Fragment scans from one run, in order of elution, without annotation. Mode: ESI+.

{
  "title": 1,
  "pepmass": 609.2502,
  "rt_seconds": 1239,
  "peakList": [[272.1511, 5], [515.2469, 6], [531.2300, 18], [532.2584, 6], [550.2512, 12], [559.2268, 9], [560.2416, 6], [577.2617, 5], [591.2560, 100], [591.4168, 6], [592.2562, 40], [592.3482, 14], [593.2792, 11]]
}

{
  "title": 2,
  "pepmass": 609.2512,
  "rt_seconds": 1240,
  "peakList": [[531.2360, 19], [549.2587, 5], [549.3093, 5], [550.2686, 6], [559.2164, 14], [559.3223, 4], [560.2291, 7], [560.2790, 5], [562.0806, 5], [579.2609, 6], [591.2599, 100], [592.2563, 38], [593.2533, 5]]
}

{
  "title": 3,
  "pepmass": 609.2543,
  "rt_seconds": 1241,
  "peakList": [[161.1443, 4], [301.2836, 5], [531.2374, 23], [549.2501, 5], [550.2731, 4], [551.3271, 6], [559.2531, 8], [560.2165, 4], [577.2366, 7], [579.9828, 4], [581.2846, 7], [591.2573, 100], [592.2589, 37], [593.2696, 6]]
}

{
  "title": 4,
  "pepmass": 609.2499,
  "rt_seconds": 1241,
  "peakList": [[177.1223, 5], [378.7160, 6], [515.2581, 7], [531.2184, 17], [532.2313, 10], [549.2592, 6], [559.2584, 13], [560.2070, 7], [562.2846, 7], [591.2618, 100], [592.2589, 49], [592.3669, 11], [593.2365, 8], [607.2423, 9]]
}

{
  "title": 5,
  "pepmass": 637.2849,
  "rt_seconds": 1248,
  "peakList": [[173.1256, 6], [283.2063, 8], [301.2294, 5], [393.1004, 6], [462.2091, 7], [525.1733, 19], [525.4023, 5], [526.1821, 6], [554.3940, 7], [581.2478, 100], [581.4813, 6], [582.2495, 37]]
}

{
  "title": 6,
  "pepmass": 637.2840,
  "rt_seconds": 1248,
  "peakList": [[109.1005, 5], [187.1568, 4], [239.1571, 5], [241.1696, 6], [271.1988, 5], [339.2571, 6], [393.0815, 7], [525.1735, 15], [552.2863, 5], [580.7028, 6], [581.2368, 100], [582.2462, 33], [583.2419, 4], [583.2840, 5]]
}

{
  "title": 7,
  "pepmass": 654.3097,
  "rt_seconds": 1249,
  "peakList": [[135.0734, 6], [275.1924, 5], [289.1982, 6], [318.2134, 6], [335.2271, 6], [581.2368, 29], [582.2084, 6], [582.2571, 11], [637.3052, 100], [638.2953, 33], [639.3262, 13], [639.4146, 7]]
}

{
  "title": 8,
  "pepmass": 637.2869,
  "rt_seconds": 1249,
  "peakList": [[145.1006, 5], [271.2083, 5], [285.2444, 4], [301.2334, 6], [333.1985, 5], [337.0291, 6], [355.0053, 6], [393.0853, 9], [525.1779, 15], [581.2428, 100], [582.2469, 38], [583.2416, 4]]
}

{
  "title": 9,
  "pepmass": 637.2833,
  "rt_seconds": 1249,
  "peakList": [[121.0990, 3], [162.1320, 3], [175.1062, 3], [237.1950, 5], [242.2361, 3], [301.2043, 6], [393.0873, 6], [393.1564, 4], [499.3217, 4], [525.1703, 11], [526.1657, 4], [581.2420, 100], [582.2437, 39], [583.2394, 4]]
}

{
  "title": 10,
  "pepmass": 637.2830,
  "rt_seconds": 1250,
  "peakList": [[157.1499, 4], [187.1482, 6], [215.2065, 4], [301.2061, 5], [337.0440, 4], [393.0809, 10], [407.2386, 5], [525.1675, 11], [581.2422, 100], [582.2407, 36], [582.3278, 15], [583.2457, 9], [635.2147, 4]]
}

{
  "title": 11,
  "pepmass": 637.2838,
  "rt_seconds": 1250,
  "peakList": [[120.0966, 7], [273.2216, 6], [301.2168, 11], [337.0185, 6], [393.0870, 8], [393.1942, 5], [525.2023, 22], [525.3089, 10], [581.2427, 100], [582.2481, 43], [583.2427, 8], [621.6326, 6]]
}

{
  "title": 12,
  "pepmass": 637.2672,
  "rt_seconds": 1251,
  "peakList": [[147.1147, 5], [159.1322, 5], [209.1669, 5], [243.2994, 6], [256.2215, 5], [316.2954, 5], [337.0423, 7], [429.2683, 8], [525.1827, 12], [526.1672, 5], [581.2391, 100], [581.4962, 8], [582.2448, 31], [583.2409, 7]]
}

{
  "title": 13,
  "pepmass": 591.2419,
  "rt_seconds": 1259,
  "peakList": [[163.1609, 77], [188.1793, 60], [385.2506, 62], [418.1209, 63], [470.3330, 81], [589.2249, 100]]
}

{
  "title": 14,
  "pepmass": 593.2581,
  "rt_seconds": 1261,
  "peakList": [[197.1547, 24], [239.1777, 20], [261.2030, 22], [443.2587, 20], [578.4266, 18], [591.2590, 100]]
}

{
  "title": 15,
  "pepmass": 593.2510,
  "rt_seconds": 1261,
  "peakList": [[143.0823, 21], [163.1490, 13], [203.1420, 13], [217.2118, 12], [313.2631, 13], [533.2675, 17], [538.4160, 12], [578.1499, 12], [591.2559, 100]]
}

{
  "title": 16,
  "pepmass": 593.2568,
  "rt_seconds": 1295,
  "peakList": [[313.2798, 11], [501.1109, 12], [533.2502, 100], [533.4186, 13], [534.2530, 27]]
}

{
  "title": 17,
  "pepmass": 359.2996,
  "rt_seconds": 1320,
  "peakList": [[67.0558, 19], [71.0854, 100], [81.0696, 37], [83.0861, 22], [85.1014, 61], [95.0874, 54], [97.1021, 17], [99.1151, 12], [109.0996, 36], [111.1168, 13], [123.1164, 18], [137.1349, 11], [267.2692, 22], [341.3078, 11]]
}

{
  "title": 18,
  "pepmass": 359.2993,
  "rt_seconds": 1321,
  "peakList": [[67.0552, 13], [69.0693, 15], [71.0859, 100], [81.0695, 54], [83.0851, 33], [85.1008, 84], [95.0861, 73], [97.1027, 37], [109.1012, 37], [111.1179, 12], [123.1173, 26], [267.2675, 24], [285.2803, 12], [341.3056, 25]]
}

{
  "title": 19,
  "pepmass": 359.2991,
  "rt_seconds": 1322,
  "peakList": [[67.0553, 20], [69.0710, 11], [71.0862, 100], [81.0696, 44], [83.0853, 33], [85.1004, 75], [95.0857, 86], [97.1022, 37], [99.1139, 15], [109.1008, 51], [111.1162, 19], [123.1162, 26], [267.2722, 24], [341.3069, 18]]
}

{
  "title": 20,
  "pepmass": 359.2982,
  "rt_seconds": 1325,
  "peakList": [[67.0527, 20], [69.0709, 22], [71.0861, 100], [72.0879, 14], [81.0708, 35], [83.0847, 36], [85.1026, 66], [95.0854, 69], [97.1017, 28], [99.1162, 15], [109.1021, 63], [123.1182, 24], [267.2646, 28], [341.2999, 17]]
}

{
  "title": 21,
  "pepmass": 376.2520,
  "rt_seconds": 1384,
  "peakList": [[209.1411, 5], [292.2033, 15], [293.1846, 12], [302.1889, 9], [376.2560, 100]]
}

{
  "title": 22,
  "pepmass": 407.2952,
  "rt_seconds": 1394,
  "peakList": [[91.0514, 7], [107.0849, 10], [120.0444, 6], [133.1029, 18], [135.1166, 23], [136.1142, 6], [161.0948, 22], [179.1053, 100], [180.1073, 10]]
}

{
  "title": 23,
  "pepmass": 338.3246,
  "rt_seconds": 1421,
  "peakList": [[69.0702, 68], [71.0848, 70], [81.0705, 47], [83.0855, 100], [95.0862, 52], [97.0650, 30], [97.1020, 93], [100.0759, 55], [109.1027, 31], [111.0804, 43], [111.1173, 46], [114.0921, 46], [121.1002, 34], [135.1152, 55]]
}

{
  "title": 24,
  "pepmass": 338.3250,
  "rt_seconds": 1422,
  "peakList": [[69.0698, 89], [71.0846, 49], [81.0697, 33], [83.0855, 89], [95.0851, 39], [97.0645, 30], [97.1015, 100], [100.0751, 43], [109.1014, 35], [111.1163, 31], [114.0914, 40], [121.1012, 34], [128.1080, 34], [135.1161, 41]]
}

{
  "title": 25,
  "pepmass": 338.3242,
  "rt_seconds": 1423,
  "peakList": [[69.0704, 67], [71.0854, 40], [81.0695, 53], [83.0854, 100], [95.0862, 48], [97.0641, 39], [97.1011, 94], [100.0765, 33], [111.0804, 39], [111.1168, 43], [114.0913, 39], [121.1023, 34], [128.1069, 28], [135.1180, 31]]
}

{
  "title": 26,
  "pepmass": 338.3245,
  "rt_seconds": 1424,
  "peakList": [[69.0693, 75], [71.0855, 36], [81.0701, 39], [83.0849, 100], [85.1012, 38], [95.0861, 56], [97.1012, 97], [100.0769, 41], [111.0803, 39], [111.1164, 40], [114.0929, 39], [121.1011, 32], [128.1071, 31], [135.1177, 35]]
}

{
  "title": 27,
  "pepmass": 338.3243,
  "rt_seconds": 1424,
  "peakList": [[69.0699, 88], [71.0848, 37], [81.0692, 49], [83.0855, 100], [85.1013, 31], [95.0859, 39], [97.0650, 37], [97.1011, 95], [100.0769, 39], [109.1015, 31], [111.0790, 36], [111.1164, 40], [114.0917, 46], [135.1186, 33]]
}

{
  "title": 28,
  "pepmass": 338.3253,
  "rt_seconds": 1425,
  "peakList": [[69.0699, 73], [71.0855, 27], [81.0695, 38], [83.0853, 100], [95.0861, 45], [97.0660, 31], [97.1014, 98], [100.0764, 37], [109.1015, 30], [111.0804, 29], [111.1170, 39], [114.0919, 38], [121.1018, 28], [135.1187, 31]]
}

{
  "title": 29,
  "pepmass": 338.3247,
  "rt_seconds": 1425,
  "peakList": [[69.0701, 78], [71.0849, 34], [81.0689, 44], [83.0851, 100], [95.0858, 42], [97.0648, 26], [97.1015, 81], [100.0756, 39], [109.1010, 28], [111.0817, 24], [111.1166, 46], [114.0920, 34], [121.1010, 24], [135.1179, 36]]
}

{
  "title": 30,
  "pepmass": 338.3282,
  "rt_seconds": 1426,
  "peakList": [[69.0706, 100], [71.0855, 49], [81.0695, 50], [83.0853, 98], [95.0852, 56], [97.1014, 78], [100.0750, 42], [109.1001, 38], [111.0804, 31], [111.1171, 46], [114.0915, 40], [121.1015, 35], [128.1079, 27], [135.1184, 36]]
}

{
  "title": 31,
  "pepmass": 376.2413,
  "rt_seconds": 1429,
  "peakList": [[292.1997, 56], [293.1852, 56], [294.2319, 23], [302.1846, 100]]
}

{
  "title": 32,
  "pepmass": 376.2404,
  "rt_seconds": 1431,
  "peakList": [[209.1279, 38], [209.1756, 26], [275.1866, 38], [276.1789, 31], [292.2162, 33], [293.1863, 100], [302.1851, 78], [303.1943, 33]]
}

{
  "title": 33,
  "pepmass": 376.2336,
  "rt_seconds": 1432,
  "peakList": [[83.0810, 31], [125.0713, 38], [292.1993, 100], [293.1829, 67], [294.1957, 31], [302.1932, 32], [344.8337, 28], [358.2275, 31], [358.3006, 34]]
}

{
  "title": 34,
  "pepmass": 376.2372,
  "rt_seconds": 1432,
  "peakList": [[113.0941, 31], [125.0978, 30], [209.1197, 75], [209.1637, 33], [292.1964, 100], [293.1896, 51], [302.1901, 76], [303.1863, 50]]
}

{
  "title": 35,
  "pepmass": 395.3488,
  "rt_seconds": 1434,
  "peakList": [[69.0681, 7], [81.0685, 7], [95.1005, 6], [133.0988, 8], [145.1024, 11], [147.1149, 5], [159.1177, 5], [159.1886, 6], [173.1378, 8], [304.2095, 7], [376.2554, 100], [377.2598, 62], [378.2621, 14]]
}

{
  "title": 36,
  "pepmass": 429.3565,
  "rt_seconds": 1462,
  "peakList": [[81.0691, 33], [85.0988, 36], [93.0690, 39], [97.0989, 45], [109.0956, 69], [113.0582, 59], [155.1077, 100], [211.1502, 37], [243.1820, 39], [271.2306, 45], [303.2694, 33], [327.2967, 33], [393.3369, 45], [411.3727, 93]]
}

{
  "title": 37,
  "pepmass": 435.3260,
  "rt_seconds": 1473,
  "peakList": [[95.0483, 8], [107.0853, 21], [119.0898, 4], [133.1030, 11], [135.1184, 9], [151.1081, 7], [161.0958, 15], [179.1063, 100], [180.1058, 9]]
}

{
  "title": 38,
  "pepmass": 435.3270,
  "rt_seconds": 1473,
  "peakList": [[107.0829, 16], [119.0518, 4], [121.0609, 5], [133.1022, 16], [135.1197, 7], [137.0612, 9], [161.0964, 17], [169.0327, 5], [179.1066, 100], [180.1100, 18], [239.1598, 5]]
}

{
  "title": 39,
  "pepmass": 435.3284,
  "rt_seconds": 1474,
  "peakList": [[93.0773, 10], [95.0487, 5], [107.0850, 17], [121.0758, 6], [133.1014, 17], [134.1063, 9], [135.1161, 14], [137.0565, 5], [161.0953, 43], [179.1067, 100], [180.1080, 19], [197.1181, 10], [376.2554, 5]]
}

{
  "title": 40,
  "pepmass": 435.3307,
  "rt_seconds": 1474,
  "peakList": [[93.0699, 7], [107.0895, 19], [121.0671, 6], [133.1043, 8], [135.1155, 9], [136.1179, 5], [137.1002, 6], [153.0534, 6], [161.0977, 24], [179.1056, 100], [180.1116, 11], [197.1167, 5], [257.2484, 4], [376.2440, 8]]
}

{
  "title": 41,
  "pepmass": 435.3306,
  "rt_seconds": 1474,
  "peakList": [[93.0728, 7], [95.1122, 7], [99.1388, 5], [105.0717, 8], [107.0838, 5], [121.0635, 6], [133.1043, 14], [135.1177, 11], [161.0948, 16], [162.1101, 8], [179.1069, 100], [180.1070, 14], [197.1104, 6], [375.3251, 6]]
}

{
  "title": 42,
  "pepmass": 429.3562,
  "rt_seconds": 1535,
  "peakList": [[71.0794, 12], [80.0605, 7], [149.0939, 12], [163.1139, 15], [165.0908, 100], [166.0927, 8], [175.1298, 7], [177.0967, 22], [191.1027, 11], [205.1239, 21], [215.1406, 10], [219.1655, 6], [331.2794, 6], [401.3449, 6]]
}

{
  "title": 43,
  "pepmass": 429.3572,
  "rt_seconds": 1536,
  "peakList": [[71.0900, 5], [125.1381, 6], [149.0925, 5], [163.1096, 13], [165.0900, 100], [166.0961, 12], [174.1370, 6], [177.0882, 6], [191.1031, 13], [205.1198, 22], [219.1371, 7], [247.1792, 6], [261.2144, 6], [303.2253, 5]]
}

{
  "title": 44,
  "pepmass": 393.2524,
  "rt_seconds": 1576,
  "peakList": [[293.1896, 4], [376.2578, 100], [377.2603, 19], [377.3135, 7], [377.4230, 3], [378.2620, 4]]
}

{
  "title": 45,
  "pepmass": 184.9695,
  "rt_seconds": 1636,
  "peakList": [[57.9353, 23], [59.9339, 9], [98.9606, 25], [114.9577, 45], [115.9611, 22], [116.9717, 100], [117.9779, 28], [118.9677, 31], [126.9664, 81], [127.9743, 18], [128.9637, 21], [129.9716, 16], [132.9666, 10], [143.9603, 12]]
}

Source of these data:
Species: Diocirea microphylla
MS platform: micrOTOF-Q II
Phylogenetic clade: h3
Material: leaf extract
Setting: eremean
Study: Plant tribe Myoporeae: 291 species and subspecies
